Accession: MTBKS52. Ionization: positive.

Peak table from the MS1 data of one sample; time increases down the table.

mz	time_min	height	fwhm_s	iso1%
299.097	3.04	8.1e0	2	-
130.974	3.06	3.5e1	5	-
139.970	3.07	9.1e0	5	-
199.012	3.08	5.1e0	6	-
231.180	3.09	3.8e1	3	-
100.511	3.10	1.2e1	10	-
169.978	3.12	1.0e1	7	-
229.159	3.13	3.6e1	8	-
128.957	3.14	3.9e1	6	-
112.520	3.14	6.1e0	6	-
142.994	3.14	5.1e0	3	-
157.028	3.15	5.1e0	5	-
143.965	3.15	1.8e1	11	-
140.961	3.15	7.1e0	5	-
117.945	3.15	6.1e0	8	-
115.969	3.16	1.6e1	15	-
142.969	3.17	1.5e1	4	-
145.931	3.18	1.0e1	8	-
263.148	3.19	1.1e1	3	-
128.955	3.20	4.0e1	10	-
186.963	3.20	2.6e1	4	-
102.094	3.20	2.5e1	46	-
149.954	3.20	7.1e0	3	-
182.978	3.21	1.6e1	5	-
115.965	3.23	8.5e0	4	-
201.011	3.24	2.4e1	5	-
599.169	3.24	2.2e1	5	-
156.980	3.24	1.0e1	6	-
389.240	3.24	9.1e0	4	-
182.084	3.24	6.1e0	4	-
155.006	3.25	3.9e1	3	-
110.021	3.25	1.1e1	10	-
169.982	3.25	9.1e0	5	-
155.982	3.25	5.1e0	3	-
201.015	3.27	2.4e1	5	-
159.965	3.27	1.1e1	4	-
186.966	3.28	2.9e1	3	-
100.511	3.29	1.1e1	6	-
149.961	3.29	7.1e0	4	-
244.998	3.30	7.1e0	4	-
359.244	3.31	2.5e1	6	-
195.065	3.32	1.0e1	2	-
184.991	3.33	6.1e0	4	-
111.984	3.34	1.5e1	10	-
142.966	3.34	9.1e0	8	-
236.949	3.34	5.1e0	5	-
303.887	3.35	5.1e0	5	-
100.514	3.36	7.8e0	6	-
112.521	3.36	6.1e0	5	-
186.961	3.37	2.4e1	4	-
145.935	3.37	1.4e1	4	-
115.968	3.37	1.3e1	11	-
389.241	3.37	1.0e1	4	-
121.125	3.37	5.1e0	3	-
102.096	3.37	2.6e1	8	-
599.178	3.38	3.1e1	4	-
185.950	3.38	8.3e0	5	-
159.966	3.38	6.1e0	4	-
139.993	3.39	7.5e0	4	-
142.972	3.40	1.2e1	5	-
139.965	3.41	1.4e1	7	-
147.048	3.42	2.0e1	3	-
112.026	3.42	9.0e0	4	-
143.961	3.42	1.2e1	5	-
100.512	3.43	1.0e1	8	-
111.022	3.45	3.6e1	49	-
185.991	3.45	1.7e1	7	-
100.010	3.45	6.1e0	4	-
201.011	3.47	2.2e1	5	-
107.074	3.48	7.9e0	7	-
115.963	3.49	1.1e1	3	-
111.024	3.50	3.6e1	4	-
583.159	3.50	1.8e1	2	-
121.126	3.50	6.1e0	4	-
102.093	3.51	2.3e1	7	-
169.976	3.52	9.5e0	4	-
171.990	3.52	7.1e0	6	-
126.959	3.52	7.1e0	3	-
149.023	3.52	7.1e0	6	-
473.293	3.53	8.1e0	2	-
112.960	3.53	8.0e0	4	-
233.990	3.54	1.7e1	3	-
115.963	3.56	1.2e1	4	-
107.072	3.57	5.1e0	4	-
139.995	3.58	7.1e0	5	-
295.136	3.59	2.6e1	3	-
597.154	3.59	2.0e1	4	-
147.052	3.59	6.1e0	3	-
241.885	3.59	5.1e0	5	-
681.078	3.59	2.7e1	3	-
318.035	3.59	1.8e1	4	-
924.647	3.59	1.8e1	3	-
113.024	3.59	8.1e0	6	-
1215.223	3.60	4.7e1	2	-
635.076	3.60	4.5e1	2	-
634.568	3.60	2.8e1	3	-
201.009	3.60	1.7e1	3	-
100.512	3.60	7.1e0	4	-
112.019	3.61	1.5e1	9	-
142.968	3.62	9.6e0	6	-
427.170	3.62	7.1e0	3	-
202.957	3.64	5.1e0	3	-
128.956	3.67	4.3e1	20	-
102.095	3.69	3.0e1	2	-
130.970	3.70	4.3e1	26	-
743.211	3.71	2.0e1	2	-
112.022	3.71	1.4e1	4	-
171.993	3.71	7.1e0	6	-
201.012	3.74	2.4e1	6	-
112.018	3.74	1.6e1	3	-
391.285	3.74	6.1e0	3	-
128.955	3.75	4.3e1	23	-
111.022	3.75	3.1e1	19	-
139.966	3.75	7.1e0	3	-
156.005	3.76	1.2e1	3	-
143.963	3.77	1.1e1	3	-
114.975	3.78	1.2e1	4	-
149.021	3.78	7.1e0	2	-
1163.316	3.80	2.2e1	6	-
100.509	3.80	9.1e0	3	-
436.195	3.80	8.1e0	4	-
608.606	3.81	3.7e1	2	-
597.151	3.81	3.6e1	7	27
1217.235	3.81	2.1e1	4	-
635.583	3.81	1.5e1	4	-
586.169	3.81	9.6e0	4	-
586.657	3.81	5.1e0	5	-
677.100	3.81	8.1e0	9	-
407.175	3.82	1.8e1	4	-
185.988	3.82	1.7e1	5	-
149.958	3.82	7.1e0	2	-
155.003	3.83	3.0e1	4	-
169.983	3.83	1.1e1	5	-
156.971	3.83	5.1e0	3	-
461.114	3.85	1.2e1	4	-
1218.185	3.85	1.2e1	5	-
102.094	3.86	3.0e1	15	-
339.554	3.86	2.9e1	5	-
634.570	3.86	2.7e1	3	-
318.045	3.86	2.4e1	4	-
1742.435	3.86	1.7e1	3	-
585.780	3.86	1.3e1	4	-
319.037	3.86	9.1e0	5	-
582.873	3.86	1.6e1	4	-
159.974	3.86	9.1e0	5	-
1199.221	3.87	3.4e1	2	-
1185.233	3.87	1.0e1	4	-
600.121	3.88	3.5e1	4	-
678.094	3.88	8.3e0	3	-
620.061	3.89	1.7e1	2	-
184.987	3.89	6.1e0	4	-
667.086	3.92	3.4e1	5	-
209.157	3.92	4.6e1	4	-
1831.471	3.92	3.3e1	2	-
155.006	3.92	3.0e1	3	-
710.092	3.93	2.3e1	3	-
649.115	3.94	2.1e1	3	-
103.041	3.95	5.1e0	3	-
787.221	3.96	3.0e1	4	-
112.024	3.96	1.5e1	4	-
112.018	3.97	2.0e1	8	-
365.151	3.97	1.6e1	3	-
149.956	3.97	9.1e0	4	-
110.020	3.97	1.5e1	9	-
111.991	3.97	1.5e1	4	-
552.311	3.97	1.3e1	3	-
640.790	3.97	9.1e0	4	-
100.511	3.98	1.2e1	6	-
355.076	3.99	1.6e1	3	-
353.055	4.00	8.1e0	3	-
582.148	4.01	3.3e1	4	-
435.990	4.01	7.1e0	5	-
406.176	4.02	1.1e1	3	-
402.182	4.02	5.1e0	5	-
442.135	4.03	4.7e1	2	-
127.080	4.03	1.4e1	3	-
111.973	4.03	8.1e0	4	-
110.023	4.03	1.3e1	6	-
201.009	4.04	2.3e1	5	-
445.118	4.04	7.1e0	3	-
186.961	4.05	1.9e1	3	-
102.092	4.06	3.0e1	7	-
665.085	4.06	2.5e1	3	-
678.140	4.08	1.6e1	3	-
293.070	4.08	4.1e1	4	-
435.019	4.08	1.8e1	5	-
111.990	4.10	1.6e1	6	-
841.110	4.11	2.3e1	4	-
155.005	4.12	3.2e1	6	-
471.085	4.12	1.5e1	4	-
365.136	4.12	1.3e1	4	-
141.001	4.12	6.1e0	5	-
100.508	4.12	6.1e0	6	-
159.106	4.13	1.9e1	3	-
159.967	4.13	1.1e1	6	-
757.223	4.13	1.0e1	5	-
956.130	4.14	2.5e1	2	-
331.556	4.14	2.3e1	4	-
145.967	4.14	1.0e1	3	-
128.952	4.15	3.2e1	3	-
